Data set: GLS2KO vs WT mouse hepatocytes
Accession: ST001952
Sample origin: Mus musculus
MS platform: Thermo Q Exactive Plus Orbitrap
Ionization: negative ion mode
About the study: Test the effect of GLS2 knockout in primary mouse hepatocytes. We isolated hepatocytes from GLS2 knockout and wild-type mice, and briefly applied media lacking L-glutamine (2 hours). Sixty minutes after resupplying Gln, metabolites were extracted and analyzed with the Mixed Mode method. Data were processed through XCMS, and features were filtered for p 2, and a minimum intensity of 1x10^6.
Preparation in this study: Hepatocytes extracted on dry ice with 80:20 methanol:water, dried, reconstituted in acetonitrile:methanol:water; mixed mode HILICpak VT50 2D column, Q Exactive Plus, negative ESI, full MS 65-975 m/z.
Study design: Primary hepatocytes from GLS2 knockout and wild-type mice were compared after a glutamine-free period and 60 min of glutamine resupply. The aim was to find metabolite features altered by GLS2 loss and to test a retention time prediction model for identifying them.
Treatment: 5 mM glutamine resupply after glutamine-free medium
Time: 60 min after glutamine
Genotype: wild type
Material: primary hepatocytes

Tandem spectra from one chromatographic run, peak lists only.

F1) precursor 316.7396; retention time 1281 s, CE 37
69.955	62
112.986	110
126.905	155
316.739	999

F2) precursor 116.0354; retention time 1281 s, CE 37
56.016	929
63.214	999
75.151	952
76.530	977
103.303	907

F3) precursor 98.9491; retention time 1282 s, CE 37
82.954	46
98.949	999

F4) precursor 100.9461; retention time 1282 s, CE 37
84.951	47
100.946	999

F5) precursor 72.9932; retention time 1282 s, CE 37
56.966	475
64.303	468
72.993	999

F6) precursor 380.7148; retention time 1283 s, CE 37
126.905	999
380.715	103

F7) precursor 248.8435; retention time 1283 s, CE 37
98.949	999
112.986	80
126.905	102
248.843	145

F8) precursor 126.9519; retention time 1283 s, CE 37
126.905	999
127.050	7

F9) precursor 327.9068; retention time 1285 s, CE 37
100.040	40
126.905	999
128.036	77
150.017	125
160.007	26
167.044	84
181.060	122
207.038	117
219.040	43
221.055	66
238.081	161
250.081	105
253.027	45
294.071	163

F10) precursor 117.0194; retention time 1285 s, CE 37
73.030	999
117.020	133

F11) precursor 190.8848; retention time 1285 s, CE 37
72.187	24
95.133	22
145.624	23
174.890	342
190.885	999

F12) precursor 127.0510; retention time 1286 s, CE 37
126.905	999

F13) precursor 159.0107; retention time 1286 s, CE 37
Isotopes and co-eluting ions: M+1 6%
77.882	52
78.964	50
101.005	355
159.011	999

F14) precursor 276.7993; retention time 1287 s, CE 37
126.905	982
276.799	999

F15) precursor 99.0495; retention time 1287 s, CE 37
82.954	999
99.050	272

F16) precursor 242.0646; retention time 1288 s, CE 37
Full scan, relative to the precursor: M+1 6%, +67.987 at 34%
102.056	999
170.044	196
174.077	86
214.266	83

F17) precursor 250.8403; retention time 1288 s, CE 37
100.946	999
126.905	166
202.188	29
250.841	166

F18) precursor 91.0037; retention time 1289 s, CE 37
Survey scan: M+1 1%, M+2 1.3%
51.625	571
72.434	999

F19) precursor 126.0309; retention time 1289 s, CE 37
64.649	605
66.234	579
72.592	535
78.325	596
115.954	676
126.030	999

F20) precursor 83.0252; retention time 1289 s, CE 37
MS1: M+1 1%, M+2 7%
53.567	50
56.210	54
57.635	55
74.008	58
83.025	999

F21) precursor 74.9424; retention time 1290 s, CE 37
72.993	999

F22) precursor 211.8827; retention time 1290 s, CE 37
98.990	37
126.905	999
200.762	48
211.882	43

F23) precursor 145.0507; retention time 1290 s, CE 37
56.266	999
56.974	989
65.404	848
75.252	923
119.743	920

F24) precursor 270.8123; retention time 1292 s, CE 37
126.905	999

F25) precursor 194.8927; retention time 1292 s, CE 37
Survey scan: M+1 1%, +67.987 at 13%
126.905	999
194.893	29

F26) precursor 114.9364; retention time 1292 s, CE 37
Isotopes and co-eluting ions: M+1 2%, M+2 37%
52.406	41
52.815	39
65.644	44
71.902	55
76.669	39
81.387	51
114.937	999

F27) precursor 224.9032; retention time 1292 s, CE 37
122.915	37
126.905	999
194.893	34

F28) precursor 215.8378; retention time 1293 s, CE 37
88.654	19
91.603	19
126.905	395
135.294	21
177.161	25
215.838	999

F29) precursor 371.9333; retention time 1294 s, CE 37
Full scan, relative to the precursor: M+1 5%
126.905	999

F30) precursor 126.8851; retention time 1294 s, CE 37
126.905	999
127.048	6

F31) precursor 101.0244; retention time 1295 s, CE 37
84.951	999

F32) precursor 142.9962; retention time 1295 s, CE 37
75.009	999
83.169	142
88.036	157

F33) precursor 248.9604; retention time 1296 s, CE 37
98.949	999
112.986	73
126.905	95

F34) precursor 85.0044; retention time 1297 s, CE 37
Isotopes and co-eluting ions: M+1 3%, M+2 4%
51.625	42
53.096	45
60.293	50
73.114	53
85.004	999

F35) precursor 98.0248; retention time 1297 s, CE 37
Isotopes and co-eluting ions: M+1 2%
72.422	446
77.975	435
98.025	999

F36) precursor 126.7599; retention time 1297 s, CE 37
126.905	999
127.052	6

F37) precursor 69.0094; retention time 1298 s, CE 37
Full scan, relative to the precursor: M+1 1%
69.009	999

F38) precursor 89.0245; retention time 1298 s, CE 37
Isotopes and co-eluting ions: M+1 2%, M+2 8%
70.766	999
70.770	892
75.843	231
89.024	883

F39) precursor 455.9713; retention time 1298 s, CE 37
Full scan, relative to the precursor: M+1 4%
126.905	842
181.061	83
190.981	75
250.199	81
306.076	91
328.059	999

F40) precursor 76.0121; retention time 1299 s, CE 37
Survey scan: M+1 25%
57.006	154
76.012	999
